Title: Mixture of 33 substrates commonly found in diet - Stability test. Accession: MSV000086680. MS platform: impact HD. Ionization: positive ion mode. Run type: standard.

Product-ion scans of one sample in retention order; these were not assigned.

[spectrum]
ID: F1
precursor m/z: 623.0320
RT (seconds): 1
#1 623.0322: 999
#2 540.0063: 845
#3 477.9895: 345
#4 558.0170: 317
#5 475.9934: 189
#6 393.9706: 170
#7 455.9880: 160
#8 413.9777: 147
#9 415.9724: 124
#10 541.0100: 99
#11 351.9596: 72
#12 331.9537: 70
#13 289.9438: 58
#14 457.9850: 49

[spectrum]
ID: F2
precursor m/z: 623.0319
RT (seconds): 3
#1 623.0322: 999
#2 540.0065: 783
#3 477.9898: 317
#4 558.0173: 291
#5 475.9935: 181
#6 393.9704: 157
#7 455.9864: 144
#8 413.9770: 115
#9 415.9730: 102
#10 541.0082: 95
#11 331.9541: 76
#12 351.9616: 64
#13 289.9438: 44
#14 457.9851: 35

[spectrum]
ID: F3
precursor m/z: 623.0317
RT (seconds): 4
#1 623.0320: 999
#2 540.0062: 828
#3 477.9906: 322
#4 558.0159: 313
#5 393.9715: 186
#6 475.9939: 185
#7 455.9879: 142
#8 415.9727: 113
#9 413.9767: 104
#10 541.0070: 87
#11 331.9546: 83
#12 351.9593: 62
#13 289.9438: 53
#14 353.9551: 45

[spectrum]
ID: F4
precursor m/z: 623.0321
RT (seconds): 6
#1 623.0318: 999
#2 540.0067: 751
#3 558.0175: 278
#4 477.9899: 269
#5 475.9945: 155
#6 393.9719: 139
#7 455.9887: 122
#8 415.9727: 102
#9 413.9773: 89
#10 541.0099: 85
#11 331.9543: 72
#12 351.9605: 57
#13 457.9857: 44
#14 289.9437: 43

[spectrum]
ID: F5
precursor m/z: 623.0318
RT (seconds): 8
#1 623.0317: 999
#2 540.0059: 741
#3 477.9899: 273
#4 558.0175: 261
#5 475.9946: 157
#6 393.9703: 137
#7 455.9886: 120
#8 413.9761: 103
#9 415.9717: 96
#10 541.0080: 80
#11 331.9550: 72
#12 351.9598: 51
#13 457.9832: 40
#14 289.9437: 35

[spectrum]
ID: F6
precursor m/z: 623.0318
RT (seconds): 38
#1 623.0328: 999
#2 540.0056: 714
#3 477.9893: 279
#4 558.0169: 272
#5 393.9716: 160
#6 475.9933: 157
#7 455.9877: 127
#8 413.9775: 100
#9 415.9724: 95
#10 541.0079: 81
#11 331.9526: 63
#12 351.9600: 53
#13 289.9449: 48
#14 353.9572: 40

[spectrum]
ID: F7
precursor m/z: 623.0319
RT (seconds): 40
#1 623.0317: 999
#2 540.0055: 829
#3 477.9888: 311
#4 558.0172: 283
#5 475.9930: 190
#6 393.9706: 171
#7 455.9886: 148
#8 415.9739: 111
#9 413.9773: 110
#10 331.9542: 97
#11 541.0092: 97
#12 351.9607: 57
#13 353.9564: 50
#14 457.9838: 48

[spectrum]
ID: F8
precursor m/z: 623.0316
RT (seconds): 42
#1 623.0319: 999
#2 540.0058: 801
#3 477.9902: 290
#4 558.0159: 275
#5 475.9939: 183
#6 393.9714: 177
#7 455.9871: 150
#8 415.9720: 115
#9 413.9760: 104
#10 541.0075: 97
#11 331.9553: 81
#12 351.9602: 70
#13 289.9443: 53
#14 353.9571: 40

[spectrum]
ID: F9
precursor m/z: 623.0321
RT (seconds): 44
#1 623.0320: 999
#2 540.0060: 855
#3 477.9897: 323
#4 558.0167: 318
#5 393.9703: 180
#6 475.9929: 174
#7 455.9880: 153
#8 415.9724: 110
#9 413.9759: 105
#10 541.0090: 91
#11 331.9537: 79
#12 351.9597: 51
#13 457.9851: 45
#14 559.0194: 44

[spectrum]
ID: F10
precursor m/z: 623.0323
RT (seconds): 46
#1 623.0323: 999
#2 540.0059: 837
#3 477.9895: 328
#4 558.0162: 294
#5 475.9951: 193
#6 393.9713: 179
#7 455.9876: 158
#8 415.9742: 119
#9 413.9776: 117
#10 541.0095: 99
#11 331.9547: 80
#12 351.9607: 67
#13 289.9450: 51
#14 457.9839: 40

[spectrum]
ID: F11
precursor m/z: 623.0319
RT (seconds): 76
#1 623.0321: 999
#2 540.0062: 778
#3 558.0170: 289
#4 477.9897: 287
#5 475.9945: 188
#6 393.9711: 160
#7 455.9873: 137
#8 413.9781: 117
#9 415.9742: 109
#10 541.0091: 95
#11 331.9546: 84
#12 351.9602: 61
#13 289.9435: 46
#14 457.9832: 43

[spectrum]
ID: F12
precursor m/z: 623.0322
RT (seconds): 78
#1 623.0318: 999
#2 540.0058: 843
#3 477.9895: 325
#4 558.0170: 303
#5 475.9950: 192
#6 393.9711: 145
#7 455.9879: 142
#8 415.9729: 115
#9 413.9775: 103
#10 541.0076: 84
#11 331.9546: 77
#12 351.9606: 64
#13 289.9428: 49
#14 457.9848: 42

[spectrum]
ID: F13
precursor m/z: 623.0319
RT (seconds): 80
#1 623.0314: 999
#2 540.0061: 784
#3 477.9897: 297
#4 558.0161: 286
#5 475.9940: 167
#6 393.9702: 149
#7 455.9874: 141
#8 415.9725: 112
#9 413.9774: 107
#10 541.0098: 87
#11 351.9593: 71
#12 331.9544: 71
#13 289.9431: 51
#14 457.9845: 41

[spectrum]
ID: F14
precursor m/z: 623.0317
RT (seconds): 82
#1 623.0321: 999
#2 540.0067: 775
#3 477.9894: 291
#4 558.0171: 279
#5 475.9949: 169
#6 393.9697: 143
#7 455.9878: 126
#8 413.9775: 114
#9 415.9739: 104
#10 541.0103: 93
#11 331.9535: 66
#12 351.9609: 56
#13 289.9435: 48
#14 457.9833: 41

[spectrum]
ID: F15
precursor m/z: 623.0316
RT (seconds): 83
#1 623.0319: 999
#2 540.0056: 839
#3 477.9897: 318
#4 558.0165: 305
#5 393.9708: 189
#6 475.9940: 187
#7 455.9877: 122
#8 415.9726: 120
#9 413.9767: 114
#10 541.0088: 102
#11 331.9541: 86
#12 351.9615: 58
#13 289.9430: 52
#14 353.9564: 50

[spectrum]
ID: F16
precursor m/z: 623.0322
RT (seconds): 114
#1 623.0325: 999
#2 540.0058: 757
#3 477.9900: 321
#4 558.0168: 295
#5 475.9945: 174
#6 393.9710: 161
#7 455.9874: 127
#8 415.9734: 114
#9 541.0093: 98
#10 413.9769: 93
#11 351.9603: 63
#12 331.9536: 63
#13 457.9842: 49
#14 289.9427: 47

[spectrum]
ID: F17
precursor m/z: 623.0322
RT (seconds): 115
#1 623.0324: 999
#2 540.0060: 801
#3 477.9893: 302
#4 558.0170: 280
#5 475.9931: 174
#6 393.9706: 159
#7 455.9877: 141
#8 415.9739: 113
#9 413.9776: 106
#10 541.0071: 91
#11 331.9553: 82
#12 351.9610: 64
#13 289.9439: 44
#14 457.9831: 39

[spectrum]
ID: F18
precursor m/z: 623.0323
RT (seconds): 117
#1 623.0322: 999
#2 540.0060: 839
#3 477.9889: 319
#4 558.0168: 307
#5 475.9931: 203
#6 393.9709: 179
#7 455.9883: 175
#8 415.9731: 118
#9 413.9778: 117
#10 541.0098: 97
#11 331.9541: 93
#12 351.9610: 67
#13 289.9432: 50
#14 478.9853: 43

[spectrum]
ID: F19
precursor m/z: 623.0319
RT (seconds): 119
#1 623.0317: 999
#2 540.0061: 860
#3 477.9899: 312
#4 558.0163: 302
#5 475.9940: 202
#6 393.9711: 156
#7 455.9868: 156
#8 415.9724: 119
#9 413.9774: 116
#10 541.0088: 107
#11 331.9546: 88
#12 351.9607: 59
#13 289.9434: 53
#14 457.9850: 45

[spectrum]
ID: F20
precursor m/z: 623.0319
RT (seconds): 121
#1 623.0319: 999
#2 540.0056: 767
#3 477.9898: 317
#4 558.0168: 313
#5 475.9941: 196
#6 393.9707: 169
#7 455.9874: 139
#8 413.9773: 123
#9 415.9726: 117
#10 541.0073: 92
#11 331.9548: 80
#12 351.9594: 60
#13 289.9433: 47
#14 457.9846: 43

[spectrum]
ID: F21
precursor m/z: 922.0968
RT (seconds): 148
#1 301.0739: 999
#2 302.0783: 130
#3 303.0709: 46
#4 644.0117: 44
#5 301.1432: 31

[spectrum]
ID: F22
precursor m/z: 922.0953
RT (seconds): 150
#1 301.0744: 999
#2 302.0752: 202
#3 323.0615: 48
#4 303.0693: 34

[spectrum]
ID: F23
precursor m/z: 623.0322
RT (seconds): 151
#1 623.0317: 999
#2 540.0065: 816
#3 477.9900: 294
#4 558.0167: 286
#5 475.9936: 190
#6 393.9709: 148
#7 455.9873: 138
#8 413.9764: 116
#9 415.9736: 106
#10 541.0084: 86
#11 331.9554: 83
#12 289.9437: 55
#13 351.9610: 53
#14 457.9826: 41

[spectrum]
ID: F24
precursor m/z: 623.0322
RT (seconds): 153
#1 623.0325: 999
#2 540.0064: 826
#3 477.9896: 339
#4 558.0175: 292
#5 475.9951: 185
#6 393.9713: 178
#7 455.9885: 144
#8 413.9767: 118
#9 415.9737: 108
#10 541.0092: 87
#11 331.9541: 79
#12 351.9612: 62
#13 289.9440: 51
#14 457.9844: 50

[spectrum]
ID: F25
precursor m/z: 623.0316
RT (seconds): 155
#1 623.0319: 999
#2 540.0058: 857
#3 477.9894: 313
#4 558.0172: 291
#5 475.9948: 177
#6 393.9708: 174
#7 455.9875: 165
#8 413.9774: 109
#9 415.9728: 98
#10 541.0095: 97
#11 331.9550: 76
#12 351.9623: 58
#13 289.9436: 48
#14 353.9566: 41

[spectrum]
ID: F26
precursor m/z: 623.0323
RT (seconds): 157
#1 623.0325: 999
#2 540.0066: 780
#3 477.9896: 312
#4 558.0167: 296
#5 475.9936: 193
#6 393.9710: 152
#7 455.9873: 142
#8 415.9724: 120
#9 413.9785: 99
#10 541.0078: 96
#11 331.9536: 87
#12 351.9603: 61
#13 289.9435: 52
#14 353.9564: 44

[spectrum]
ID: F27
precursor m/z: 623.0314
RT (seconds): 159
#1 623.0323: 999
#2 540.0063: 914
#3 477.9897: 343
#4 558.0168: 339
#5 475.9937: 216
#6 393.9707: 170
#7 455.9881: 152
#8 415.9724: 123
#9 413.9766: 118
#10 541.0090: 102
#11 331.9539: 95
#12 351.9606: 68
#13 289.9429: 60
#14 457.9805: 46

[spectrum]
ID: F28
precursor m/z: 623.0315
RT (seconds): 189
#1 623.0322: 999
#2 540.0055: 806
#3 477.9891: 288
#4 558.0167: 284
#5 475.9934: 179
#6 393.9702: 144
#7 455.9880: 122
#8 415.9724: 102
#9 413.9772: 99
#10 541.0082: 87
#11 331.9538: 77
#12 351.9613: 59
#13 457.9825: 48
#14 289.9432: 47

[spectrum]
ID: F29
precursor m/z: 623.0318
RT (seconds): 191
#1 623.0320: 999
#2 540.0059: 809
#3 477.9895: 331
#4 558.0169: 320
#5 475.9934: 177
#6 393.9692: 173
#7 455.9870: 163
#8 413.9778: 120
#9 415.9731: 103
#10 541.0085: 101
#11 331.9539: 83
#12 351.9605: 80
#13 289.9452: 59
#14 457.9866: 49

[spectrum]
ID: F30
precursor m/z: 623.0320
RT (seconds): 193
#1 623.0324: 999
#2 540.0063: 896
#3 477.9894: 325
#4 558.0168: 299
#5 475.9930: 197
#6 393.9707: 166
#7 455.9880: 155
#8 415.9731: 132
#9 413.9763: 107
#10 541.0086: 96
#11 331.9539: 94
#12 351.9598: 76
#13 457.9833: 60
#14 353.9562: 45

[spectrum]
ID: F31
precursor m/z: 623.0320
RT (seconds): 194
#1 623.0324: 999
#2 540.0065: 831
#3 558.0175: 301
#4 477.9901: 288
#5 475.9941: 199
#6 393.9714: 169
#7 455.9886: 147
#8 413.9778: 122
#9 415.9720: 114
#10 331.9550: 88
#11 541.0102: 78
#12 351.9615: 67
#13 289.9435: 54
#14 457.9829: 52

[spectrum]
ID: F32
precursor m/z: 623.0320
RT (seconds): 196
#1 623.0323: 999
#2 540.0061: 771
#3 477.9901: 288
#4 558.0165: 286
#5 475.9936: 181
#6 393.9722: 160
#7 415.9735: 127
#8 455.9870: 123
#9 413.9760: 110
#10 541.0089: 84
#11 331.9552: 82
#12 351.9613: 52
#13 289.9434: 51
#14 457.9823: 40

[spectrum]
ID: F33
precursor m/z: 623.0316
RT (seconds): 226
#1 623.0319: 999
#2 540.0057: 832
#3 477.9888: 332
#4 558.0170: 292
#5 475.9935: 174
#6 393.9716: 159
#7 455.9876: 159
#8 415.9734: 116
#9 413.9776: 113
#10 541.0082: 108
#11 331.9548: 80
#12 351.9604: 66
#13 289.9448: 49
#14 457.9833: 47

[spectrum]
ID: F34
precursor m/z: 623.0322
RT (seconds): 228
#1 623.0322: 999
#2 540.0067: 806
#3 477.9891: 312
#4 558.0179: 287
#5 475.9933: 193
#6 455.9893: 154
#7 393.9710: 142
#8 415.9734: 107
#9 413.9760: 103
#10 541.0095: 88
#11 351.9609: 75
#12 331.9552: 74
#13 457.9815: 45
#14 289.9424: 43

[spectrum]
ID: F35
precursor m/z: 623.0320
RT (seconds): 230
#1 623.0329: 999
#2 540.0063: 807
#3 477.9902: 321
#4 558.0159: 295
#5 393.9714: 188
#6 475.9924: 184
#7 455.9876: 129
#8 415.9725: 119
#9 413.9763: 104
#10 541.0086: 98
#11 331.9553: 80
#12 351.9598: 68
#13 457.9832: 54
#14 289.9431: 45

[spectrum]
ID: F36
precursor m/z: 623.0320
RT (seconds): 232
#1 623.0324: 999
#2 540.0055: 798
#3 558.0168: 309
#4 477.9901: 309
#5 475.9936: 171
#6 455.9884: 158
#7 393.9713: 146
#8 415.9736: 114
#9 413.9756: 101
#10 541.0100: 94
#11 351.9595: 69
#12 331.9543: 67
#13 289.9433: 43
#14 457.9841: 43

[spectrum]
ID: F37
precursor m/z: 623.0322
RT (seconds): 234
#1 623.0320: 999
#2 540.0058: 812
#3 477.9897: 327
#4 558.0171: 288
#5 475.9917: 184
#6 393.9707: 163
#7 455.9872: 145
#8 415.9737: 114
#9 413.9784: 104
#10 541.0088: 87
#11 331.9551: 76
#12 351.9602: 74
#13 289.9448: 54
#14 457.9853: 40

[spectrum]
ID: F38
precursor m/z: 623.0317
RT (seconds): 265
#1 623.0325: 999
#2 540.0057: 776
#3 477.9883: 291
#4 558.0175: 262
#5 475.9940: 184
#6 393.9716: 133
#7 455.9877: 129
#8 415.9731: 103
#9 413.9772: 99
#10 541.0100: 96
#11 331.9550: 66
#12 289.9426: 52
#13 351.9577: 48
#14 353.9573: 38

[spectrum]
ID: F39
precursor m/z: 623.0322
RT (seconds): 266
#1 623.0323: 999
#2 540.0062: 841
#3 477.9891: 331
#4 558.0169: 329
#5 475.9932: 203
#6 455.9864: 159
#7 393.9707: 156
#8 415.9727: 131
#9 413.9764: 116
#10 541.0072: 96
#11 331.9536: 88
#12 289.9432: 55
#13 351.9610: 55
#14 353.9560: 47

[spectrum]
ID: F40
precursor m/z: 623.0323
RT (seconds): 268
#1 623.0320: 999
#2 540.0056: 876
#3 477.9890: 375
#4 558.0165: 353
#5 475.9935: 208
#6 393.9716: 190
#7 455.9880: 175
#8 413.9765: 141
#9 415.9734: 128
#10 541.0083: 104
#11 331.9544: 100
#12 351.9614: 67
#13 457.9846: 54
#14 289.9427: 54

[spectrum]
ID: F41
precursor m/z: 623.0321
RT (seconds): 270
#1 623.0323: 999
#2 540.0059: 768
#3 477.9889: 310
#4 558.0155: 302
#5 475.9921: 167
#6 393.9707: 159
#7 455.9871: 144
#8 413.9772: 112
#9 415.9720: 110
#10 541.0085: 103
#11 331.9542: 77
#12 351.9616: 63
#13 289.9422: 50
#14 457.9833: 45

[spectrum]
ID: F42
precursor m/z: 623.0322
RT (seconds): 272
#1 623.0319: 999
#2 540.0062: 827
#3 477.9902: 338
#4 558.0161: 303
#5 475.9940: 175
#6 455.9878: 158
#7 393.9709: 145
#8 415.9719: 133
#9 413.9769: 131
#10 331.9548: 93
#11 541.0089: 90
#12 457.9828: 54
#13 351.9609: 54
#14 289.9453: 46

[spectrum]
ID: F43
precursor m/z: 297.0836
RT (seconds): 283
#1 283.0303: 999
#2 266.9991: 712
#3 225.0441: 444
#4 281.0515: 258
#5 284.0319: 198
#6 285.0280: 187
#7 265.0214: 165
#8 268.0008: 157
#9 73.0481: 109
#10 227.0398: 94
#11 226.0442: 84
#12 268.9971: 83
#13 91.0583: 59
#14 266.0211: 56

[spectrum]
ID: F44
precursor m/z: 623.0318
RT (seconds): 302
#1 623.0317: 999
#2 540.0060: 787
#3 477.9892: 338
#4 558.0154: 299
#5 475.9931: 217
#6 393.9706: 166
#7 455.9897: 123
#8 413.9764: 112
#9 541.0078: 99
#10 415.9725: 81
#11 331.9539: 78
#12 351.9607: 60
#13 457.9846: 57
#14 289.9428: 55

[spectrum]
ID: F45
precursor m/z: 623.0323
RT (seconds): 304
#1 623.0322: 999
#2 540.0059: 865
#3 477.9897: 330
#4 558.0171: 322
#5 475.9933: 178
#6 393.9719: 173
#7 455.9892: 147
#8 415.9716: 123
#9 413.9771: 119
#10 331.9539: 106
#11 541.0087: 96
#12 351.9607: 70
#13 457.9839: 50
#14 289.9438: 47

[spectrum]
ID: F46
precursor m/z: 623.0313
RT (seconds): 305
#1 623.0326: 999
#2 540.0062: 884
#3 477.9892: 329
#4 558.0167: 308
#5 475.9948: 196
#6 393.9702: 174
#7 455.9865: 159
#8 413.9776: 119
#9 415.9750: 118
#10 541.0074: 116
#11 331.9554: 85
#12 351.9596: 77
#13 289.9435: 60
#14 457.9825: 55

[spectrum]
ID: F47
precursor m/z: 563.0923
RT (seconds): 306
#1 563.0903: 999
#2 107.9670: 63
#3 225.0436: 57
#4 181.0255: 49

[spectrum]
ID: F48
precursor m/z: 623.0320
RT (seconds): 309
#1 623.0324: 999
#2 540.0057: 832
#3 477.9895: 307
#4 558.0154: 285
#5 475.9941: 196
#6 455.9860: 151
#7 393.9711: 149
#8 413.9760: 136
#9 415.9729: 113
#10 541.0081: 112
#11 331.9547: 88
#12 351.9595: 70
#13 289.9446: 60
#14 353.9539: 52

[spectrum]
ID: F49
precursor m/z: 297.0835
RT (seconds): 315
#1 283.0310: 999
#2 267.0002: 823
#3 225.0439: 441
#4 284.0313: 431
#5 265.0193: 294
#6 268.0007: 279
#7 227.0249: 176
#8 248.9866: 124
#9 285.0198: 110
#10 91.0585: 95
#11 73.0479: 91
#12 269.0002: 90
#13 281.0496: 77
#14 247.0180: 70

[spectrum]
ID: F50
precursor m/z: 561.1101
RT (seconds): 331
#1 561.1097: 999
#2 305.2455: 53

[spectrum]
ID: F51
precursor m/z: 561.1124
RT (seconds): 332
#1 561.1113: 999
#2 543.1052: 49
#3 357.0751: 44

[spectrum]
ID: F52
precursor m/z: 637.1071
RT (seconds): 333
#1 637.1088: 999
#2 621.1641: 101
#3 223.0645: 42
#4 337.1017: 41
#5 619.1073: 37
#6 418.9954: 34

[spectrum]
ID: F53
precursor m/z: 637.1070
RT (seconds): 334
#1 637.1085: 999
#2 361.0270: 88
#3 621.1525: 87
#4 417.0280: 59
#5 435.1750: 50
#6 620.0975: 45

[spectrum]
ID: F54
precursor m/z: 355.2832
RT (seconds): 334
#1 355.2837: 999
#2 353.1570: 167
#3 285.0120: 161
#4 340.3506: 111
#5 268.9795: 56
#6 106.0874: 52

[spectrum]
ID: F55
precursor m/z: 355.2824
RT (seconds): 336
#1 355.2828: 999
#2 353.1610: 57
#3 285.0110: 47
#4 107.9710: 45

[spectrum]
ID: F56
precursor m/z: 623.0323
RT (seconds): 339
#1 623.0320: 999
#2 540.0055: 807
#3 477.9897: 323
#4 558.0162: 272
#5 475.9940: 165
#6 393.9705: 159
#7 455.9864: 152
#8 413.9764: 118
#9 415.9733: 114
#10 541.0090: 103
#11 331.9534: 76
#12 351.9595: 70
#13 289.9427: 49
#14 457.9857: 49

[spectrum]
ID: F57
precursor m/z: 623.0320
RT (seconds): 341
#1 623.0317: 999
#2 540.0065: 717
#3 477.9901: 289
#4 558.0157: 259
#5 475.9942: 176
#6 393.9722: 143
#7 455.9868: 120
#8 415.9729: 97
#9 413.9768: 97
#10 331.9550: 76
#11 541.0098: 72
#12 351.9599: 61
#13 289.9432: 53
#14 457.9834: 50

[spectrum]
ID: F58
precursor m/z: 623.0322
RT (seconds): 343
#1 623.0317: 999
#2 540.0062: 842
#3 477.9891: 321
#4 558.0168: 302
#5 475.9928: 195
#6 393.9710: 152
#7 455.9872: 136
#8 413.9770: 117
#9 415.9719: 100
#10 541.0096: 90
#11 331.9539: 85
#12 289.9441: 60
#13 351.9587: 57
#14 457.9832: 50

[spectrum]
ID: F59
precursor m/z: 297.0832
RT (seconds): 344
#1 283.0322: 999
#2 267.0008: 476
#3 225.0457: 399
#4 284.0347: 211
#5 265.0213: 140
#6 281.0520: 138
#7 267.9980: 137
#8 73.0494: 96
#9 248.9864: 72
#10 269.0030: 70
#11 285.0170: 63
#12 227.0233: 54
#13 249.0273: 44
#14 123.0819: 37

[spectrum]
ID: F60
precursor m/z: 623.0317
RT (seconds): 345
#1 623.0316: 999
#2 540.0060: 805
#3 477.9890: 298
#4 558.0168: 257
#5 393.9705: 154
#6 475.9950: 148
#7 415.9721: 112
#8 455.9868: 106
#9 413.9762: 89
#10 541.0092: 81
#11 331.9565: 70
#12 289.9434: 58
#13 351.9626: 48
#14 457.9813: 44

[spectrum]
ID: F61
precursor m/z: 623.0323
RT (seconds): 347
#1 623.0317: 999
#2 540.0057: 799
#3 477.9895: 327
#4 558.0170: 290
#5 475.9949: 195
#6 393.9709: 165
#7 455.9875: 143
#8 415.9725: 122
#9 413.9775: 122
#10 331.9550: 90
#11 541.0088: 87
#12 351.9608: 65
#13 457.9831: 61
#14 289.9443: 53

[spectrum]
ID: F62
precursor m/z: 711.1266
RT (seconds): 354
#1 711.1249: 999
#2 353.2638: 64
#3 485.1152: 54
#4 285.0069: 51
#5 240.0927: 48

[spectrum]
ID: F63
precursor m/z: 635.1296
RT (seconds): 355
#1 635.1309: 999
#2 353.2707: 128
#3 633.4598: 96
#4 304.2666: 93
#5 354.2708: 35
#6 359.0328: 34
#7 519.2574: 31
#8 299.0605: 30
#9 227.0702: 30
#10 107.9669: 29
#11 300.0504: 29

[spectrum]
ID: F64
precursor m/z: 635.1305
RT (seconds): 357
#1 635.1306: 999
#2 633.4520: 89
#3 223.0684: 25
#4 357.0653: 24
#5 353.2711: 22
#6 355.0717: 21
#7 356.0660: 19

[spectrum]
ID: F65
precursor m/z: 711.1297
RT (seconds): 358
#1 711.1276: 999
#2 694.1241: 29
#3 417.0349: 26
#4 217.0472: 17

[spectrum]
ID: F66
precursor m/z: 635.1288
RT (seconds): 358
#1 635.1307: 999
#2 353.2724: 56
#3 633.4487: 44
#4 357.0718: 34
#5 299.0609: 33
#6 618.1287: 28
#7 633.1553: 28

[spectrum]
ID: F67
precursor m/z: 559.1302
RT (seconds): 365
#1 559.1316: 999
#2 357.0696: 84
#3 287.0099: 67
#4 223.0643: 64
#5 301.0615: 46
#6 225.0619: 44
#7 355.0717: 33
#8 300.0614: 31
#9 299.0660: 26
#10 224.0693: 21
#11 285.0146: 21
#12 358.0710: 20
#13 359.0679: 19
#14 356.0743: 18

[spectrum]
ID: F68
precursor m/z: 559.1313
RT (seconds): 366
#1 559.1312: 999
#2 357.0690: 82
#3 301.0596: 74
#4 223.0634: 47
#5 225.0549: 45
#6 285.0112: 39
#7 299.0639: 38
#8 356.0702: 37
#9 358.0681: 33
#10 227.0411: 33
#11 287.0104: 33
#12 224.0645: 25
#13 355.0699: 24
#14 226.0453: 23

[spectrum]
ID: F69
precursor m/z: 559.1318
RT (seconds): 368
#1 559.1307: 999
#2 357.0689: 96
#3 301.0600: 73
#4 223.0643: 72
#5 225.0595: 52
#6 287.0090: 47
#7 299.0615: 44
#8 224.0653: 42
#9 356.0731: 38
#10 285.0103: 37
#11 300.0660: 35
#12 358.0670: 31
#13 227.0418: 28
#14 355.0703: 28

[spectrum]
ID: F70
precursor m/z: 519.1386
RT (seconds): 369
#1 299.0624: 999
#2 167.0555: 344
#3 300.0630: 287
#4 344.9772: 259
#5 149.0451: 245
#6 281.0530: 171
#7 301.0610: 140
#8 239.0947: 129
#9 359.0291: 96
#10 415.0381: 86
#11 225.0427: 75
#12 147.0644: 63
#13 346.9766: 60
#14 73.0483: 57

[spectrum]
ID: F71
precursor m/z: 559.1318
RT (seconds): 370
#1 559.1315: 999
#2 357.0691: 116
#3 223.0641: 102
#4 301.0604: 90
#5 225.0588: 82
#6 356.0702: 60
#7 300.0623: 55
#8 299.0649: 54
#9 287.0080: 52
#10 227.0412: 49
#11 224.0652: 42
#12 355.0714: 39
#13 358.0678: 36
#14 302.0605: 26

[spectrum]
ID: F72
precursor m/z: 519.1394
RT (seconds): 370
#1 299.0624: 999
#2 167.0560: 402
#3 149.0444: 349
#4 344.9770: 310
#5 300.0641: 294
#6 301.0581: 167
#7 283.0348: 125
#8 168.0575: 108
#9 281.0513: 106
#10 415.0401: 94
#11 225.0437: 92
#12 239.0949: 88
#13 73.0475: 83
#14 147.0664: 76

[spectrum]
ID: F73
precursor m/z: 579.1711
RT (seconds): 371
#1 299.0623: 999
#2 167.0555: 548
#3 300.0631: 297
#4 344.9753: 230
#5 415.0366: 223
#6 149.0456: 208
#7 359.0313: 190
#8 281.0537: 163
#9 416.0402: 160
#10 225.0425: 160
#11 301.0630: 132
#12 239.0961: 125
#13 147.0659: 112
#14 345.9770: 94

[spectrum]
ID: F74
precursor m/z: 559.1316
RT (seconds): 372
#1 559.1314: 999
#2 357.0690: 120
#3 225.0631: 68
#4 223.0653: 65
#5 301.0612: 65
#6 287.0082: 62
#7 300.0642: 59
#8 299.0615: 58
#9 224.0648: 55
#10 356.0771: 47
#11 285.0113: 39
#12 226.0420: 38
#13 227.0402: 38
#14 302.0599: 32

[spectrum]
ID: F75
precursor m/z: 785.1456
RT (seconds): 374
#1 785.1486: 999
#2 559.1340: 83
#3 783.1669: 60
#4 561.1276: 45
#5 357.0517: 41
#6 420.9890: 36
#7 124.0883: 34
#8 782.4334: 32
#9 731.5073: 26

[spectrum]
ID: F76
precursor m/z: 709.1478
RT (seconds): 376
#1 709.1477: 999
#2 357.0693: 63
#3 223.0620: 36
#4 301.0613: 29
#5 355.0706: 28
#6 358.0672: 26
#7 356.0660: 24
#8 299.0681: 23
#9 285.0078: 21
#10 559.1318: 20
#11 622.0255: 17
#12 707.1638: 17
#13 551.5090: 16
#14 300.0653: 16

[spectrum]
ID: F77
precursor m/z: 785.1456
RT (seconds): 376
#1 785.1475: 999
#2 361.0219: 75
#3 731.5237: 60
#4 124.0873: 59
#5 418.9992: 55
#6 223.0659: 54
#7 225.0496: 44
#8 269.8760: 41
#9 445.1241: 37

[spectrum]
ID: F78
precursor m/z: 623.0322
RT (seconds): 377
#1 623.0317: 999
#2 540.0057: 742
#3 477.9900: 309
#4 558.0161: 267
#5 475.9938: 153
#6 393.9708: 141
#7 455.9883: 130
#8 415.9717: 107
#9 541.0090: 89
#10 413.9765: 85
#11 331.9542: 79
#12 351.9601: 52
#13 457.9824: 46
#14 289.9434: 41

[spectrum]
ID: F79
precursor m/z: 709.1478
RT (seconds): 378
#1 709.1473: 999
#2 355.0709: 64
#3 356.0746: 56
#4 357.0652: 55
#5 223.0637: 45
#6 299.0597: 38
#7 431.0862: 37
#8 287.0133: 35
#9 360.0344: 29
#10 358.0713: 27
#11 225.0413: 23
#12 300.0590: 23
#13 301.0645: 23
#14 361.0251: 23

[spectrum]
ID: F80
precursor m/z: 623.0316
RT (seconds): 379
#1 623.0326: 999
#2 540.0057: 835
#3 477.9890: 308
#4 558.0170: 270
#5 475.9939: 187
#6 393.9716: 164
#7 455.9872: 139
#8 415.9729: 104
#9 413.9781: 98
#10 541.0112: 95
#11 331.9537: 73
#12 351.9602: 64
#13 457.9831: 54
#14 289.9426: 44

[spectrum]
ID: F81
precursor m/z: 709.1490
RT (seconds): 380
#1 709.1499: 999
#2 357.0645: 73
#3 223.0672: 48
#4 355.0725: 47
#5 299.0658: 40
#6 359.0328: 38
#7 225.0452: 27
#8 226.0439: 25
#9 224.0637: 25
#10 356.0737: 23
#11 707.4885: 22
#12 551.5044: 21
#13 167.0524: 20
#14 300.0528: 19

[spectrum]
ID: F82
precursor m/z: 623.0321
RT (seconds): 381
#1 623.0320: 999
#2 540.0055: 802
#3 477.9892: 305
#4 558.0175: 282
#5 475.9943: 169
#6 393.9716: 140
#7 455.9869: 140
#8 413.9766: 112
#9 415.9716: 102
#10 541.0090: 85
#11 331.9548: 69
#12 351.9602: 56
#13 457.9840: 51
#14 289.9440: 38

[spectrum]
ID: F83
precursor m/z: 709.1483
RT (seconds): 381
#1 709.1510: 999
#2 707.1785: 67
#3 299.0609: 67
#4 607.3645: 46
#5 705.5084: 43
#6 303.0424: 41
#7 706.5090: 37

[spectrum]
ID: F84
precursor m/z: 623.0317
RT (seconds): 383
#1 623.0316: 999
#2 540.0058: 773
#3 477.9885: 302
#4 558.0167: 280
#5 475.9930: 187
#6 455.9878: 140
#7 393.9713: 138
#8 415.9716: 100
#9 413.9777: 97
#10 541.0079: 84
#11 331.9546: 75
#12 351.9601: 58
#13 289.9447: 39
#14 457.9806: 39

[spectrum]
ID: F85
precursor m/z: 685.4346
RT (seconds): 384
#1 685.4362: 999
#2 355.0744: 106
#3 223.0591: 104
#4 622.0365: 87
#5 337.1032: 82
#6 359.0302: 79
#7 415.0378: 60
#8 209.0750: 55
#9 184.8865: 53

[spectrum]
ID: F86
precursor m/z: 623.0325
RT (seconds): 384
#1 623.0319: 999
#2 540.0062: 794
#3 477.9897: 305
#4 558.0161: 292
#5 475.9943: 190
#6 393.9710: 137
#7 455.9872: 134
#8 413.9777: 105
#9 415.9734: 103
#10 541.0093: 91
#11 331.9539: 82
#12 351.9608: 57
#13 457.9830: 52
#14 289.9428: 45

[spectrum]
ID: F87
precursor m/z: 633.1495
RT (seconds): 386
#1 633.1507: 999
#2 357.0689: 215
#3 355.0699: 102
#4 223.0641: 97
#5 301.0589: 83
#6 225.0607: 82
#7 299.0620: 82
#8 356.0709: 77
#9 358.0679: 68
#10 285.0098: 63
#11 361.0269: 62
#12 287.0077: 53
#13 300.0619: 43
#14 224.0638: 40

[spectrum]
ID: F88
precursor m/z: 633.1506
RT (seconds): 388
#1 633.1503: 999
#2 357.0675: 177
#3 355.0712: 94
#4 223.0643: 93
#5 301.0608: 91
#6 299.0628: 83
#7 356.0711: 72
#8 225.0583: 65
#9 287.0092: 62
#10 358.0710: 49
#11 285.0085: 48
#12 224.0650: 47
#13 361.0279: 44
#14 373.1000: 43

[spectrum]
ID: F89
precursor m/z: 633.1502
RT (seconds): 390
#1 633.1501: 999
#2 357.0688: 184
#3 355.0708: 95
#4 223.0641: 89
#5 356.0713: 88
#6 299.0633: 83
#7 301.0589: 80
#8 285.0101: 58
#9 358.0692: 55
#10 225.0546: 55
#11 224.0645: 55
#12 300.0626: 55
#13 287.0084: 53
#14 361.0271: 53

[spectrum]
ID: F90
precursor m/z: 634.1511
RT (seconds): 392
#1 634.1495: 999
#2 357.0691: 120
#3 358.0699: 104
#4 356.0717: 88
#5 301.0613: 78
#6 225.0625: 73
#7 223.0645: 69
#8 299.0649: 62
#9 355.0707: 50
#10 300.0632: 50
#11 361.0284: 49
#12 302.0612: 49
#13 285.0113: 49
#14 224.0635: 45

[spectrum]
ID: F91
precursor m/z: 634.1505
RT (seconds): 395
#1 634.1501: 999
#2 357.0706: 112
#3 358.0688: 95
#4 356.0698: 56
#5 225.0609: 56
#6 287.0092: 54
#7 224.0653: 49
#8 300.0642: 49
#9 301.0629: 45
#10 359.0640: 44
#11 355.0703: 40
#12 374.0975: 34
#13 288.0110: 28
#14 223.0643: 28
